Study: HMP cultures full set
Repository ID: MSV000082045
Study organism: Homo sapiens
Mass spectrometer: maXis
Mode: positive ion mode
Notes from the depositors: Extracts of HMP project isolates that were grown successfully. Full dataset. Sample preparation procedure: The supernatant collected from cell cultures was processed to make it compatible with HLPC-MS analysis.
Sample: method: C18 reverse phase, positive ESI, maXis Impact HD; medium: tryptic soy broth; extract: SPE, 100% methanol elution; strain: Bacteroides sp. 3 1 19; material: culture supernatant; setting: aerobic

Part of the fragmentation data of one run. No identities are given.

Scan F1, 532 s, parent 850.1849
No., mz, Relative
1, 223.0432, 25
2, 225.0227, 71
3, 266.9817, 19
4, 268.9588, 25
5, 283.0060, 20
6, 284.9841, 67
7, 299.0373, 76
8, 300.0357, 29
9, 355.0461, 82
10, 356.0401, 21
11, 357.0377, 21
12, 359.0032, 36
13, 371.0701, 100
14, 429.0615, 24
15, 445.0868, 62
16, 677.4512, 24
17, 678.4670, 56
18, 679.4462, 23

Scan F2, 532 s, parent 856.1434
No., mz, Relative
1, 114.8729, 17
2, 223.0436, 13
3, 225.0210, 34
4, 268.9611, 11
5, 281.0246, 15
6, 284.9896, 20
7, 285.9907, 10
8, 299.0388, 25
9, 355.0426, 21
10, 357.0418, 16
11, 358.0370, 12
12, 358.9981, 15
13, 371.0737, 23
14, 372.0754, 26
15, 373.0668, 21
16, 446.0893, 15
17, 447.0869, 15
18, 856.1477, 100

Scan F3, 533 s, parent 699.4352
No., mz, Relative
1, 80.9315, 12
2, 109.0872, 12
3, 119.9815, 16
4, 129.9708, 12
5, 160.0884, 10
6, 275.9124, 10
7, 287.1754, 15
8, 308.2345, 18
9, 311.2702, 11
10, 427.2175, 49
11, 428.2224, 10
12, 431.2419, 14
13, 457.2356, 12
14, 551.4507, 15
15, 563.4514, 14
16, 669.4282, 36
17, 670.4340, 27
18, 699.4319, 100

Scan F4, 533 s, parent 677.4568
No., mz, Relative
1, 128.0161, 3
2, 185.0355, 1
3, 330.2165, 1
4, 348.2232, 5
5, 349.2278, 2
6, 417.2249, 2
7, 418.2503, 1
8, 435.2507, 11
9, 436.2490, 3
10, 437.2542, 1
11, 535.4375, 1
12, 538.4827, 1
13, 590.4282, 8
14, 591.4320, 4
15, 615.4568, 1
16, 659.4563, 2
17, 660.4584, 1
18, 677.4568, 100

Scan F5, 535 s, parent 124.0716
No., mz, Relative
1, 78.0294, 4
2, 80.0400, 5
3, 106.0580, 12
4, 107.0599, 3
5, 124.0718, 100

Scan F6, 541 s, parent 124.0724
No., mz, Relative
1, 83.0484, 5
2, 106.0572, 10
3, 124.0726, 100

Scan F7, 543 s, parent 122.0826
No., mz, Relative
1, 77.0234, 3
2, 105.0562, 100
3, 106.0619, 5
4, 122.0812, 24

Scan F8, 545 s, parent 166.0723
No., mz, Relative
1, 81.0618, 3
2, 103.0401, 4
3, 120.0662, 100
4, 121.0711, 10
5, 124.0741, 4
6, 131.0299, 2
7, 149.0477, 3
8, 164.0662, 3

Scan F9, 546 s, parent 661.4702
No., mz, Relative
1, 122.0852, 3
2, 122.0955, 4
3, 136.0434, 4
4, 178.8869, 4
5, 252.1225, 3
6, 278.9162, 3
7, 332.9924, 3
8, 348.2348, 6
9, 381.2037, 3
10, 419.2674, 4
11, 420.2657, 3
12, 437.2468, 3
13, 590.4332, 15
14, 592.5048, 3
15, 593.4810, 4
16, 615.5286, 3
17, 659.5017, 4
18, 661.4708, 100

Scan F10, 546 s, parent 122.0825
No., mz, Relative
1, 79.0255, 3
2, 79.0381, 3
3, 105.0562, 100
4, 106.0561, 3
5, 122.0824, 18

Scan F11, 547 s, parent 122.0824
No., mz, Relative
1, 79.0387, 4
2, 103.0422, 11
3, 105.0558, 100
4, 106.0606, 5
5, 122.0827, 35

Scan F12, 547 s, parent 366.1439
No., mz, Relative
1, 83.0462, 12
2, 84.0680, 11
3, 90.9676, 16
4, 120.0668, 12
5, 136.0625, 22
6, 203.0878, 100
7, 216.0133, 12
8, 221.0583, 12
9, 223.1320, 31
10, 233.1100, 10
11, 251.1340, 36
12, 264.3116, 8
13, 310.0818, 13
14, 312.1408, 11
15, 336.8722, 9
16, 348.1487, 15
17, 364.1619, 9
18, 366.1423, 30

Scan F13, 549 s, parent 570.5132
No., mz, Relative
1, 95.0703, 2
2, 97.0877, 2
3, 109.0887, 3
4, 254.2663, 5
5, 266.2688, 12
6, 268.2499, 6
7, 284.2761, 25
8, 285.2794, 6
9, 286.2606, 3
10, 302.2864, 9
11, 303.2928, 3
12, 326.2627, 2
13, 534.4979, 20
14, 535.4948, 9
15, 552.5042, 100
16, 553.5046, 39
17, 554.5140, 4
18, 570.5149, 63

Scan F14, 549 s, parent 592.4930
No., mz, Relative
1, 90.9620, 2
2, 258.8763, 1
3, 285.1144, 2
4, 309.3041, 1
5, 310.2812, 1
6, 310.3096, 3
7, 387.1818, 1
8, 493.2225, 2
9, 534.2548, 1
10, 575.5450, 1
11, 578.5267, 1
12, 589.1010, 1
13, 589.3762, 3
14, 590.3641, 2
15, 590.4384, 19
16, 590.8723, 1
17, 592.4916, 100

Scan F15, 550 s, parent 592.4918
No., mz, Relative
1, 243.0036, 2
2, 287.8200, 2
3, 310.2867, 5
4, 327.2932, 2
5, 327.3155, 3
6, 348.2659, 2
7, 427.9140, 2
8, 485.2039, 2
9, 560.5182, 2
10, 572.8895, 2
11, 577.8698, 2
12, 589.3552, 3
13, 589.5211, 4
14, 590.1758, 2
15, 590.3575, 2
16, 590.4485, 44
17, 590.5162, 2
18, 592.4922, 100

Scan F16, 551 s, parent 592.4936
No., mz, Relative
1, 578.5149, 5
2, 579.5211, 2
3, 589.3449, 2
4, 590.4423, 89
5, 592.4960, 100

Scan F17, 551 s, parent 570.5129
No., mz, Relative
1, 76.0260, 16
2, 95.0733, 5
3, 251.2147, 6
4, 254.2684, 8
5, 266.2673, 18
6, 268.2492, 8
7, 284.2782, 41
8, 285.2813, 8
9, 302.2863, 12
10, 326.2499, 49
11, 327.2563, 14
12, 344.2590, 28
13, 534.4960, 17
14, 535.4962, 7
15, 552.5051, 100
16, 553.5062, 32
17, 554.5129, 7
18, 570.5128, 55

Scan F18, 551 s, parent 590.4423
No., mz, Relative
1, 110.0940, 1
2, 111.0432, 1
3, 130.1451, 1
4, 152.0533, 1
5, 162.8972, 1
6, 184.8630, 1
7, 255.0453, 1
8, 295.2732, 1
9, 310.2818, 1
10, 327.3288, 1
11, 328.2411, 1
12, 348.2270, 3
13, 407.1720, 1
14, 560.8756, 1
15, 578.5371, 1
16, 587.5201, 2
17, 588.5204, 3
18, 590.4413, 100

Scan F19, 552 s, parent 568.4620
No., mz, Relative
1, 76.0274, 49
2, 109.0854, 7
3, 233.2119, 12
4, 251.2190, 19
5, 254.2672, 7
6, 266.2663, 9
7, 282.2601, 25
8, 284.2768, 18
9, 299.2872, 7
10, 310.2904, 21
11, 326.2494, 100
12, 327.2520, 20
13, 344.2630, 33
14, 345.2705, 7
15, 534.4978, 9
16, 552.5022, 22
17, 553.5092, 12
18, 565.5336, 10

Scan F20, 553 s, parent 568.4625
No., mz, Relative
1, 76.0261, 44
2, 83.0720, 17
3, 85.0866, 8
4, 95.0689, 7
5, 121.0931, 10
6, 233.2147, 16
7, 251.2161, 10
8, 282.2604, 30
9, 283.2680, 13
10, 299.2594, 9
11, 310.2932, 10
12, 311.2985, 7
13, 326.2527, 100
14, 327.2534, 24
15, 344.2598, 30
16, 552.5048, 39
17, 565.4927, 7
18, 565.5330, 14

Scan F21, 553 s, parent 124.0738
No., mz, Relative
1, 82.0515, 2
2, 83.0499, 3
3, 105.0569, 3
4, 106.0547, 15
5, 107.9450, 2
6, 124.0744, 100

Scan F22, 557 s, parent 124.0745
No., mz, Relative
1, 82.0528, 2
2, 83.0466, 4
3, 84.0429, 5
4, 105.0349, 7
5, 106.0610, 15
6, 124.0743, 100

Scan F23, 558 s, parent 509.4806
No., mz, Relative
1, 213.1103, 5
2, 226.2171, 8
3, 253.2491, 13
4, 254.2305, 100
5, 255.2406, 12
6, 271.2621, 47
7, 281.2872, 12
8, 282.2630, 76
9, 283.2781, 8
10, 299.2899, 50
11, 300.2961, 17
12, 309.3177, 6
13, 310.2936, 8
14, 327.3256, 9
15, 469.3341, 5
16, 471.1247, 5
17, 492.4831, 5
18, 509.4836, 38

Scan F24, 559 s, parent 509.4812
No., mz, Relative
1, 89.0432, 11
2, 95.0702, 8
3, 219.1051, 6
4, 233.0973, 6
5, 243.2253, 8
6, 253.2489, 29
7, 254.2348, 100
8, 255.2439, 13
9, 271.2538, 62
10, 281.2749, 8
11, 282.2623, 53
12, 282.2930, 10
13, 282.3392, 8
14, 299.2892, 45
15, 300.2788, 9
16, 340.0881, 6
17, 475.1275, 8
18, 489.3174, 8

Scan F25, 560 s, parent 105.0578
No., mz, Relative
1, 79.0395, 3
2, 95.0393, 4
3, 103.0402, 3
4, 105.0576, 100

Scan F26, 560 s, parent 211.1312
No., mz, Relative
1, 86.0831, 14
2, 98.0463, 16
3, 100.0684, 7
4, 123.1040, 6
5, 134.0548, 10
6, 135.0868, 8
7, 136.1171, 5
8, 153.0793, 8
9, 154.0622, 19
10, 168.1281, 5
11, 183.1362, 6
12, 186.0929, 5
13, 211.1333, 100

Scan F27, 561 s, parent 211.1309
No., mz, Relative
1, 75.0422, 9
2, 86.0733, 9
3, 86.0837, 8
4, 114.0720, 10
5, 121.0873, 10
6, 123.0677, 9
7, 135.1060, 8
8, 136.1155, 9
9, 153.0555, 8
10, 154.0654, 10
11, 166.1093, 7
12, 168.0645, 10
13, 168.1568, 11
14, 183.1362, 9
15, 195.1101, 11
16, 211.1323, 100

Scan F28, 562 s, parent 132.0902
No., mz, Relative
1, 86.0844, 100
2, 87.0857, 12
3, 87.9941, 8
4, 99.9982, 2
5, 132.0904, 34

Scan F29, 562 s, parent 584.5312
No., mz, Relative
1, 90.9655, 9
2, 95.0745, 10
3, 123.1066, 8
4, 251.2243, 6
5, 266.2320, 4
6, 268.2553, 10
7, 268.2857, 11
8, 280.2874, 11
9, 286.2568, 4
10, 298.2936, 37
11, 299.2987, 10
12, 317.3067, 6
13, 548.5227, 15
14, 549.5098, 7
15, 566.5261, 100
16, 566.6050, 5
17, 567.5309, 46
18, 584.5320, 46

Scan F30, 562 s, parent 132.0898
No., mz, Relative
1, 86.0842, 100
2, 87.9929, 5
3, 112.0063, 6
4, 132.0907, 67

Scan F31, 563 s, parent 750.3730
No., mz, Relative
1, 219.0844, 5
2, 237.0899, 4
3, 301.0152, 3
4, 331.1333, 3
5, 407.1968, 3
6, 471.1329, 5
7, 473.1364, 4
8, 606.5215, 4
9, 607.5297, 6
10, 655.2849, 4
11, 693.3245, 15
12, 694.3148, 7
13, 695.3180, 6
14, 709.3488, 100
15, 710.3527, 47
16, 711.3519, 37
17, 712.2893, 4
18, 712.3533, 15

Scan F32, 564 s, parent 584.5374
No., mz, Relative
1, 81.0579, 3
2, 95.0735, 6
3, 268.2501, 6
4, 268.2898, 5
5, 280.2859, 17
6, 286.2615, 4
7, 298.2964, 33
8, 299.2984, 3
9, 316.3040, 5
10, 317.3073, 3
11, 548.5193, 16
12, 549.5170, 5
13, 566.5273, 100
14, 567.5292, 33
15, 568.5334, 7
16, 584.5362, 65

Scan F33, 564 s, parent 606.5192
No., mz, Relative
1, 149.0353, 1
2, 154.8714, 1
3, 214.9953, 1
4, 215.1159, 2
5, 263.0742, 1
6, 345.1363, 1
7, 355.2335, 2
8, 373.0483, 1
9, 440.1021, 3
10, 462.2126, 1
11, 549.2708, 2
12, 565.5410, 1
13, 586.4913, 1
14, 592.5228, 2
15, 603.3841, 3
16, 604.3423, 2
17, 604.5034, 2
18, 606.5174, 100

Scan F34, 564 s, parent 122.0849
No., mz, Relative
1, 79.0432, 3
2, 103.0385, 2
3, 105.0346, 3
4, 105.0578, 100
5, 106.0583, 6
6, 122.0841, 26

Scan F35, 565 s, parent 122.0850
No., mz, Relative
1, 83.0484, 3
2, 103.0447, 5
3, 105.0588, 100
4, 106.0596, 3
5, 122.0845, 14

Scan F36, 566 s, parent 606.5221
No., mz, Relative
1, 90.9635, 6
2, 167.0332, 4
3, 184.0841, 5
4, 209.0714, 4
5, 217.0181, 5
6, 243.1421, 5
7, 250.1634, 6
8, 250.9670, 6
9, 269.0753, 4
10, 310.2957, 5
11, 322.9695, 4
12, 355.0535, 14
13, 418.9875, 5
14, 540.8714, 6
15, 603.3846, 8
16, 604.3962, 14
17, 604.4641, 10
18, 606.5228, 100

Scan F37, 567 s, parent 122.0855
No., mz, Relative
1, 78.0274, 2
2, 105.0585, 100
3, 122.0840, 20

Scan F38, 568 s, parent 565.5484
No., mz, Relative
1, 90.9642, 4
2, 142.9695, 2
3, 177.9994, 2
4, 198.8515, 2
5, 281.2850, 23
6, 282.2674, 86
7, 283.2703, 10
8, 299.2886, 33
9, 300.2971, 6
10, 309.3175, 28
11, 310.2979, 100
12, 311.2989, 7
13, 311.3094, 8
14, 327.3239, 47
15, 328.3331, 5
16, 461.8342, 3
17, 547.5277, 4
18, 565.5433, 63

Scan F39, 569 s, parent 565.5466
No., mz, Relative
1, 207.0463, 3
2, 245.0889, 4
3, 272.8940, 3
4, 281.2814, 20
5, 282.2659, 95
6, 283.2272, 4
7, 283.2670, 17
8, 299.2906, 33
9, 300.2913, 6
10, 309.3139, 29
11, 310.2966, 100
12, 311.3017, 19
13, 312.3058, 2
14, 327.3257, 22
15, 328.3263, 13
16, 328.3647, 3
17, 547.5453, 3
18, 565.5454, 58

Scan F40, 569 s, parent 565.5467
No., mz, Relative
1, 190.8891, 2
2, 281.2841, 24
3, 282.2674, 80
4, 283.2681, 18
5, 283.3007, 3
6, 284.2756, 2
7, 299.2930, 47
8, 300.2981, 7
9, 301.2965, 2
10, 309.3117, 26
11, 310.2974, 76
12, 311.3001, 11
13, 312.3047, 10
14, 327.3234, 51
15, 328.3362, 4
16, 547.5371, 4
17, 548.5306, 2
18, 565.5455, 100

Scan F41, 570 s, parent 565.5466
No., mz, Relative
1, 281.2832, 35
2, 282.2680, 94
3, 283.2704, 14
4, 299.2930, 65
5, 300.2976, 7
6, 301.2962, 2
7, 309.3135, 38
8, 310.2979, 96
9, 311.2998, 19
10, 312.3025, 2
11, 327.2764, 2
12, 327.3250, 61
13, 328.3283, 13
14, 563.5193, 2
15, 565.5460, 100

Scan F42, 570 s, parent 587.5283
No., mz, Relative
1, 80.9358, 2
2, 84.0311, 2
3, 98.0962, 2
4, 158.9549, 2
5, 249.0569, 2
6, 280.2885, 3
7, 285.2140, 2
8, 298.2947, 3
9, 316.3169, 3
10, 388.0885, 2
11, 548.5162, 3
12, 549.5350, 2
13, 566.4836, 2
14, 566.5275, 12
15, 567.5344, 8
16, 568.5437, 2
17, 584.5320, 4
18, 587.5272, 100

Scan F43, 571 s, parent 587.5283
No., mz, Relative
1, 81.0575, 2
2, 90.9611, 2
3, 95.0741, 4
4, 135.0714, 2
5, 206.8607, 2
6, 268.2454, 3
7, 280.2644, 2
8, 298.3017, 3
9, 373.2234, 2
10, 385.9232, 2
11, 538.7114, 2
12, 548.5296, 5
13, 566.5265, 10
14, 567.5320, 6
15, 568.5364, 3
16, 584.5340, 5
17, 585.5522, 2
18, 587.5252, 100

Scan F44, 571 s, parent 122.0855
No., mz, Relative
1, 79.0430, 6
2, 80.0451, 2
3, 81.0176, 3
4, 103.0384, 4
5, 105.0593, 100
6, 106.0641, 15
7, 122.0855, 23

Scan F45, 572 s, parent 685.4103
No., mz, Relative
1, 81.0566, 2
2, 154.9725, 2
3, 186.0874, 2
4, 243.0395, 2
5, 282.2651, 5
6, 308.0976, 2
7, 310.2983, 5
8, 314.0905, 2
9, 328.0574, 2
10, 427.1865, 2
11, 548.5266, 2
12, 562.9604, 2
13, 565.5527, 2
14, 639.2922, 2
15, 641.3630, 2
16, 665.4282, 3
17, 665.4970, 2
18, 685.4094, 100

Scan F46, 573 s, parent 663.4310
No., mz, Relative
1, 101.0619, 7
2, 251.0366, 24
3, 327.0657, 55
4, 328.0719, 11
5, 383.1299, 31
6, 384.1335, 13
7, 439.1543, 14
8, 439.1892, 55
9, 440.2043, 12
10, 441.1902, 9
11, 495.2477, 76
12, 496.2506, 18
13, 551.3090, 32
14, 552.3177, 10
15, 553.3239, 6
16, 607.3707, 72
17, 608.3738, 51
18, 663.4261, 100

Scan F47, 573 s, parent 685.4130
No., mz, Relative
1, 310.2943, 1
2, 497.2590, 1
3, 565.5618, 1
4, 685.4133, 100

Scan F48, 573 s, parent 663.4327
No., mz, Relative
1, 132.0834, 7
2, 147.1078, 11
3, 251.0320, 17
4, 252.0382, 11
5, 327.0645, 61
6, 383.1297, 43
7, 384.1311, 14
8, 439.1904, 85
9, 440.1902, 33
10, 441.2007, 8
11, 495.2502, 72
12, 496.2546, 24
13, 551.3151, 32
14, 552.3147, 9
15, 607.3740, 78
16, 607.7745, 8
17, 608.3737, 33
18, 663.4308, 100

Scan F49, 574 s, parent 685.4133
No., mz, Relative
1, 84.0317, 1
2, 110.0592, 1
3, 184.9789, 1
4, 195.9813, 1
5, 206.8832, 1
6, 310.3056, 2
7, 310.3404, 1
8, 351.1273, 1
9, 384.1220, 1
10, 552.3179, 1
11, 556.8592, 1
12, 565.5458, 2
13, 566.5526, 1
14, 567.4991, 1
15, 577.5179, 1
16, 665.4278, 1
17, 672.0714, 1
18, 685.4136, 100

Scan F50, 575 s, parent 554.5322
No., mz, Relative
1, 85.0915, 4
2, 97.0882, 5
3, 100.0658, 5
4, 191.0253, 5
5, 198.1746, 4
6, 268.1082, 5
7, 268.2886, 100
8, 269.2957, 8
9, 283.0905, 7
10, 286.2934, 6
11, 287.2602, 4
12, 387.1717, 6
13, 391.1786, 6
14, 518.5133, 8
15, 536.5211, 36
16, 537.5302, 16
17, 551.6115, 5
18, 554.5327, 71

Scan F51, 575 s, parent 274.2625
No., mz, Relative
1, 107.9638, 14
2, 228.1283, 16
3, 230.2403, 15
4, 237.2038, 8
5, 274.2623, 100

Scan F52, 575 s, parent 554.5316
No., mz, Relative
1, 85.0865, 8
2, 97.0894, 11
3, 193.1900, 8
4, 218.9117, 7
5, 266.2413, 9
6, 268.2562, 7
7, 268.2888, 50
8, 269.2928, 34
9, 278.2737, 7
10, 286.3020, 7
11, 287.3078, 8
12, 341.2111, 7
13, 388.1356, 8
14, 518.5121, 12
15, 536.5259, 39
16, 537.5353, 19
17, 551.4910, 9
18, 554.5298, 100

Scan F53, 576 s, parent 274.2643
No., mz, Relative
1, 202.0682, 8
2, 204.9815, 8
3, 229.1814, 15
4, 233.1030, 7
5, 256.2578, 11
6, 274.2643, 100

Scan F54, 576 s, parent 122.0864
No., mz, Relative
1, 105.0594, 100
2, 106.0629, 6
3, 122.0863, 15

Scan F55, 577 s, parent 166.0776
No., mz, Relative
1, 84.0693, 6
2, 103.0434, 10
3, 107.0360, 4
4, 114.9325, 4
5, 120.0701, 100
6, 121.0449, 3
7, 121.0705, 10
8, 124.0784, 8
9, 126.0906, 5
10, 131.0203, 4
11, 131.0417, 10
12, 149.0521, 9
13, 166.0786, 35

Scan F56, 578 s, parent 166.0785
No., mz, Relative
1, 84.0346, 8
2, 103.0448, 3
3, 119.0519, 7
4, 120.0409, 6
5, 120.0712, 100
6, 121.0736, 4
7, 124.0767, 23
8, 125.0761, 10
9, 126.0719, 3
10, 131.0399, 5
11, 137.0685, 6
12, 149.0522, 12
13, 149.0821, 3
14, 166.0804, 35

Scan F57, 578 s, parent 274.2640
No., mz, Relative
1, 88.0607, 10
2, 123.1092, 7
3, 221.0872, 7
4, 230.1899, 6
5, 274.2643, 100

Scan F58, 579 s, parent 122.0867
No., mz, Relative
1, 103.0401, 2
2, 105.0598, 100
3, 106.0619, 6
4, 122.0859, 22

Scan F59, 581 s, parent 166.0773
No., mz, Relative
1, 80.9354, 4
2, 103.0455, 6
3, 107.0399, 5
4, 120.0710, 100
5, 121.0737, 12
6, 131.0382, 10
7, 149.0501, 10
8, 166.0785, 40

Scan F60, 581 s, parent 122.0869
No., mz, Relative
1, 79.0433, 2
2, 104.8688, 2
3, 105.0595, 100
4, 106.0634, 7
5, 116.9415, 2
6, 122.0865, 16
